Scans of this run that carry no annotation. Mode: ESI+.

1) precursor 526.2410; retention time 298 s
MAIN PEAKS: 288.1466 144.1029 84.0811
OTHER PEAKS: 239.1264 270.1293 187.0610 509.3905 278.1487 490.2609 289.1529 509.1873 480.2479 385.7103 398.8538 270.1392 112.1168 435.1574 455.2186

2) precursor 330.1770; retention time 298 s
MAIN PEAKS: 135.0812 102.0918
OTHER PEAKS: 107.0501 267.1456 267.1349 84.0824 58.0681

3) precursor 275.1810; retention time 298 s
MAIN PEAKS: 111.0567 193.1351
OTHER PEAKS: 151.0402 194.1404

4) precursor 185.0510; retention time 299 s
MAIN PEAKS: 167.0648 167.0567 140.0530 69.0467 170.0982
OTHER PEAKS: 140.0456 128.0621 130.0648 81.0703 171.1051 141.0616 79.0519 115.0535 168.0634 183.0988 79.0579 152.0640 158.0903 142.0837 157.0828 84.9586

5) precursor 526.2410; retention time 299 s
MAIN PEAKS: 288.1436 144.1027 84.0803 270.1333
OTHER PEAKS: 410.7877 289.1497 270.1247 509.3632 163.0794 354.2117 239.1256 202.1353 208.1350 172.0566 127.0398 137.0602 387.1681 107.0542

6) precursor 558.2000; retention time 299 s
MAIN PEAKS: 288.1457 144.1023 433.1095
OTHER PEAKS: 144.1091 288.1608 137.0600 84.0789 433.1245 402.2816 371.1071 271.1001 272.1025 285.0892 161.0581 272.1318 411.2394 311.0822 316.1962 245.1258 274.1277 499.1109 540.3791 253.1343 497.1438 541.1274 296.1394 558.1927 289.1460

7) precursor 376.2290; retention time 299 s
MAIN PEAKS: 226.1446 144.0657
OTHER PEAKS: 227.1462 151.1262

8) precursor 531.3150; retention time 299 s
MAIN PEAKS: 133.0873 177.1131 89.0597
OTHER PEAKS: 134.0958 193.0554 99.0808 144.1053 239.1548 207.1218 222.1239 246.1129 213.1330 151.0936 283.1833 384.1021 175.0974 87.0438 406.2262 99.0878 382.9997 151.1023 514.3182 317.2862 99.0456 450.6564 369.1951 276.1843 71.0166

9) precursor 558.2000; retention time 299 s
MAIN PEAKS: 288.1451 271.0994 144.1023
OTHER PEAKS: 433.1122 137.0638 84.0807 270.1337 274.1295 289.1500 499.1306 311.0781 371.1076 144.1092 84.0866 497.1727 431.2485

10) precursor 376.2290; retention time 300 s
MAIN PEAKS: 226.1442 144.0657
OTHER PEAKS: 227.1484 151.1278 126.0545

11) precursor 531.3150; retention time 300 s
MAIN PEAKS: 133.0874 89.0595
OTHER PEAKS: 89.0656 288.1511 147.9889 294.2016 285.1131 319.2289 163.0425 187.0697 177.1131 237.1142 265.1544 472.0580 112.1102 177.1213 513.2450 495.2123 338.7420 275.1866 443.1739 141.0914 87.0434 178.1168 249.1798 279.1248 279.1553 81.0698

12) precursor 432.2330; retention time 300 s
MAIN PEAKS: 84.0809 144.1020 288.1442 270.1334
OTHER PEAKS: 252.1268 124.0768 126.0919 289.1459 145.1080

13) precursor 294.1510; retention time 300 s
MAIN PEAKS: 177.1393 219.1865 178.1456 191.1563
OTHER PEAKS: 123.1064 192.1585 150.1191 112.1132 220.1887 192.1692 109.0780 179.1502 212.1488 123.1000 247.1812

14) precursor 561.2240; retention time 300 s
MAIN PEAKS: 288.1454 144.1022 84.0816 270.1348
OTHER PEAKS: 289.1557 270.1459 84.0874 449.7686 133.0855 127.0378 304.1375 289.1423 126.0898 201.1301 545.3130 503.2656

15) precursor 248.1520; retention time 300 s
MAIN PEAKS: 177.1408 149.0340 123.1044 191.1524 149.0430 109.0769 178.1496 219.1960
OTHER PEAKS: 178.1403 150.1168 137.1095 138.1115 219.1807 95.0615 96.0683 163.1167 131.0246 167.1169 105.0416 151.1245 192.1708 124.0878 191.1676 136.0774 122.0524 145.0996 107.0740 189.0458

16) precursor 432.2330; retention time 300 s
MAIN PEAKS: 84.0812 144.1017 288.1444 270.1347
OTHER PEAKS: 142.0866 289.1484 124.0762 252.1241

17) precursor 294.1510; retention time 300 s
MAIN PEAKS: 177.1386 219.1859 178.1434 192.1622 191.1549 123.1055
OTHER PEAKS: 178.1545 150.1169 220.1870 212.1485 247.1782

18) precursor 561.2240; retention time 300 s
MAIN PEAKS: 288.1437 144.1031 84.0800 270.1339
OTHER PEAKS: 289.1517 271.1442 126.0890 133.0891 84.0886 145.1055 544.2312 426.1851

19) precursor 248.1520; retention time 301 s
MAIN PEAKS: 177.1404 123.1036 149.0317 219.1893 95.0600 178.1485 191.1546
OTHER PEAKS: 137.1073 150.1206 122.0947 109.0777 137.0813 151.1209 138.1162 178.1342 192.1655 109.0692 161.1035 179.1468 196.1151 81.0458 82.9640 124.1105 167.1171 95.0664 220.1872 150.0189 206.0839

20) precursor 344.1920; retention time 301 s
MAIN PEAKS: 135.0801 344.1955 135.0888
OTHER PEAKS: 327.1569 284.2234 287.1504 107.0515 267.1400 229.1106 116.0707 120.0825 262.1144 149.0257 302.1746 315.0652 244.2327 327.1440 79.0529 107.0425 327.1795 116.0760 161.0923 210.1357 262.1431 136.0833 181.0685

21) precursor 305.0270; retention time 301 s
MAIN PEAKS: 223.1422 141.0677 205.1385 179.1284 223.1512 178.1229 204.1404 96.0446 177.1383 196.1275 287.2081 178.1322 118.0434 267.1482 224.1362 223.0404 177.1515 224.1469
OTHER PEAKS: 196.1415 187.0860 123.0505 160.0851 178.1487 229.1661 207.1537 178.1160 98.9817 123.0648

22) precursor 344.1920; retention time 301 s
MAIN PEAKS: 344.1970 135.0816 284.2263 116.0716
OTHER PEAKS: 287.1540 262.1158 327.1597 287.1436 136.0831 102.0617 215.1309 224.2021 136.0924 263.1393 334.3708 302.1709 181.0639 132.0833 163.0523 121.1029 202.0717 238.1700 273.1727 112.1135 149.0311 215.0658 241.1149 268.1360

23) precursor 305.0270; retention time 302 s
MAIN PEAKS: 223.1400 205.1381 223.1532 178.1263 177.1409 178.1173 187.0857 123.0628 118.0437
OTHER PEAKS: 196.1371 159.0834 113.0658 96.0504 224.1400 205.1543 123.0551 141.0655 211.1486 205.1246 242.1291 145.1030 150.1183 178.1458 206.1132 179.1260 96.0612 141.0789 83.0872

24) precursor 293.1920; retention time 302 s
MAIN PEAKS: 211.1441 129.0659
OTHER PEAKS: 83.0596 212.1465 83.0652

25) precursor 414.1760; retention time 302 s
MAIN PEAKS: 114.0916 149.0217 332.1384 89.0637 396.2253 368.1474 233.0712 103.0485
OTHER PEAKS: 245.1968 180.0788 148.1214 228.1651 188.1079 267.1089 112.1133 257.9221 213.1921 251.0733 131.0470 277.0973 315.1658 339.9992 370.1851 139.0504 297.2503 298.2037 112.0777 225.0552

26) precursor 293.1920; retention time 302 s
MAIN PEAKS: 211.1437 129.0656
OTHER PEAKS: 83.0608 212.1487 165.1415

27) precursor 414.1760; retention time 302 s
MAIN PEAKS: 114.0902 308.1412 96.0833 149.0336 213.1068 333.1623 174.1297 414.1792 315.1691 396.2688 114.0968 145.0159 377.1867 128.1111 337.0818 397.1084 100.0771 207.0821 100.9879 243.0156 285.1174 315.2182 333.1159 111.0394 163.0820 108.0942 315.1484
OTHER PEAKS: 151.1262

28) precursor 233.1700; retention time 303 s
MAIN PEAKS: 151.1231 69.0445
OTHER PEAKS: 152.1279

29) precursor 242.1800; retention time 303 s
MAIN PEAKS: 93.9892 112.1113 79.9911
OTHER PEAKS: 114.1354 113.0980 114.1285 92.0292 83.0852 107.0865 85.1040 181.0700 83.0899 55.0582 204.9847 165.0713

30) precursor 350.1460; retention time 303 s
MAIN PEAKS: 213.0912 107.0500 161.1338 159.1185
OTHER PEAKS: 225.0916 121.0654 173.1335 149.0249 138.0901 214.0906 195.0798 121.0719 119.0469 160.1189 207.0649 223.1775 105.0654 207.1367 167.0841 333.2280 205.9879 157.1016 263.2083

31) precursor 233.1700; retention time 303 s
MAIN PEAKS: 151.1237 69.0449
OTHER PEAKS: 152.1265

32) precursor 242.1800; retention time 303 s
MAIN PEAKS: 93.9889 112.1079 112.1154
OTHER PEAKS: 112.1208 79.9909 149.0221 113.0951 107.0868 143.0624 123.0113 114.1243 155.0839 79.9965 55.0574 107.0958 83.0859 152.0693 153.0710 160.1149 92.0618 144.0729 57.0730 181.0663 91.0521 99.0824 178.9830 115.1356

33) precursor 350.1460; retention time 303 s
MAIN PEAKS: 161.1336 159.1174 213.0927 225.0886 175.1484 173.1330
OTHER PEAKS: 207.1387 275.1967 332.2191 107.0512 223.1838 162.1403 226.0986 263.2220 332.2633 293.2063 245.1902 119.0515 160.1221 214.0935 121.0656 174.1374 276.2110 138.0870 247.2098 333.2287 269.1913 332.2408

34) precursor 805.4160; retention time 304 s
MAIN PEAKS: 805.4225
OTHER PEAKS: 725.1629 265.1084 374.1477 724.0860 602.3255 692.6916 771.6309 549.4023 523.1835 803.7134 787.4445 438.7397 524.1870 518.8758 788.2685 136.1145 509.2946 715.7849 779.7601 434.2430 521.3810 695.2664 140.0383 421.1176 784.8507 634.2355 513.1455

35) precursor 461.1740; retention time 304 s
MAIN PEAKS: 317.0858 299.0933
OTHER PEAKS: 461.1737 299.0658 243.0700 185.0395 112.1161 318.0987 377.2573 300.1095 266.1353 144.0998

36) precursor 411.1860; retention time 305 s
MAIN PEAKS: 183.1009 277.1404 135.0822 139.0729 139.0809
OTHER PEAKS: 393.1984 259.1432 313.0812 139.0678 184.1067 394.2046 127.0708 97.0507 135.1244 114.0972 370.1106 112.1150 151.0724 234.1226 337.2547 267.1355 203.0229 237.0884 165.0928 278.1587 324.0882 167.1120 321.1407

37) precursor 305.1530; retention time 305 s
MAIN PEAKS: 91.0553 214.1832
OTHER PEAKS: 288.1949 165.1360 224.1515 305.1566 109.0414 223.1430 83.0621 206.1332 157.1050

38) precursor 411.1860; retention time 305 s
MAIN PEAKS: 183.0985 277.1392 393.2006 135.0833 267.1357 112.1124 139.0764 393.2227 210.1776 242.0842 157.0503 279.1019 215.0953 114.0873 165.0799
OTHER PEAKS: 350.2920 215.1060 197.0506 149.0248 221.1797 210.1553 165.0886 221.1324 107.0501 111.0596 221.0535 270.0771 317.1756

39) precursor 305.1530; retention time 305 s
MAIN PEAKS: 91.0551 214.1791
OTHER PEAKS: 214.1950 165.1388 260.2158 288.2039 223.0367 148.0791 223.0656 58.0652 207.0535 136.0841 224.1670 206.1157 123.0479 237.1177 163.0400 186.0824

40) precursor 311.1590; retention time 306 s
MAIN PEAKS: 147.0396
OTHER PEAKS: 229.1189 112.1137 86.0225

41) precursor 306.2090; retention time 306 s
MAIN PEAKS: 91.0558 214.1812 225.1593
OTHER PEAKS: 143.0817 215.1902 165.1407 249.1101 124.0865 160.0602 173.1066 92.0619 112.1103 288.2197 165.0420 142.0476 147.0857 289.2122 225.0842 251.0739 235.1333 213.0873 217.1676 225.0634 277.1075

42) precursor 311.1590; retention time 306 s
MAIN PEAKS: 147.0404
OTHER PEAKS: 112.1133 229.1175 86.0238

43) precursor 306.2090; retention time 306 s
MAIN PEAKS: 225.1618 91.0573 214.1804 214.1899 189.0097 91.0525 107.0944 120.0948 223.1231 125.0728 143.0846 165.1413 224.1665 206.1171 91.0619 173.1326 145.0728 210.0540 288.1440 180.0792 288.2041 166.1398 204.1402 215.1864
OTHER PEAKS: 177.0614 118.0664 131.0885 217.1642

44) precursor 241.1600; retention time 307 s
MAIN PEAKS: 98.0968 81.0710 143.1171
OTHER PEAKS: 159.0989 79.0596 56.0504 144.1244 79.0525 99.1000 223.1876 83.0858

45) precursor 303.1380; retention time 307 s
MAIN PEAKS: 221.0413 263.1751 221.0486 222.0425
OTHER PEAKS: 69.0466 262.1400 88.0209 176.9633 185.0915 217.0560 221.0904 157.1445 133.1103 205.1300 278.1775 121.0729 181.0775 69.0405 152.1496 116.0546 134.0974 222.1487 160.9860 164.0660 287.2196 148.9708 148.9779 162.0619

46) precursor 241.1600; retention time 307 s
MAIN PEAKS: 98.0972 81.0682
OTHER PEAKS: 81.0748 143.1155 143.1240 79.0558 223.1799 99.1024 159.1010 159.0903 144.1225

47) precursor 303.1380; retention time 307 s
MAIN PEAKS: 221.0425 263.1732
OTHER PEAKS: 222.1472 220.9566 221.1795 116.0571 222.1303 69.0467 303.1411 205.1008 230.1596 221.0919 222.0432 221.1395 188.1057 83.0884 107.0544 143.0853 149.0236 151.0822 258.1572 188.0795 123.0879 185.1052 200.1500 97.0452 257.0985 148.0955

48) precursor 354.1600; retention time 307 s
MAIN PEAKS: 296.1467 296.1560 278.1418
OTHER PEAKS: 255.0795 149.0219 112.1116 109.1073 255.0914 226.0727 114.0943 273.1232 226.1872 129.0352 197.0370 278.1341 136.0504 240.1633 273.1053 249.0924 273.1667 190.1099 237.0835 255.1452 163.0809 291.2089 303.1418 318.0105 149.0827

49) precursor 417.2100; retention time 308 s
MAIN PEAKS: 417.2122 133.0896 149.0252 177.1140 377.2127 144.0801 313.1686 89.0652 207.0694
OTHER PEAKS: 229.0440 377.1958 165.1008 89.0574 377.2229 84.0782 313.1586 177.1204 361.2224 283.1034 331.2537 344.1279 317.1300 132.0875 279.1437 319.1936 287.1365 150.0258 145.0725

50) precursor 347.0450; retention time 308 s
MAIN PEAKS: 149.0246 207.0664 171.0070 221.1297
OTHER PEAKS: 133.0675 165.0342 265.1531 229.0496 265.1189 265.1677 165.0703 307.1475 170.9996 229.0400 330.2019 165.0627 139.0479 265.1040 303.1550 306.1408 150.0330 183.0788 306.1823 203.1163 119.0840 166.0691 249.1319 241.0634

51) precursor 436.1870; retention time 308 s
MAIN PEAKS: 207.0643 112.1141 149.0275 436.1922 225.0754
OTHER PEAKS: 207.0781 407.2108 208.0664 249.0457 331.2013 362.1539 275.2136 247.0483 280.2054 313.1819 325.2180 414.0919 354.1285 337.0077 252.0749 210.1531 263.1406 212.1493 121.0254 161.0180 205.1337 233.0678 130.0486

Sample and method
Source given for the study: cover crops
Preparation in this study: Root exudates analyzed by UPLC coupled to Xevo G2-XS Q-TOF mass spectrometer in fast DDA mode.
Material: root exudate
Study: CoverCrop RootExudates LCMS/MS DDA
Keywords: cover crops
MassIVE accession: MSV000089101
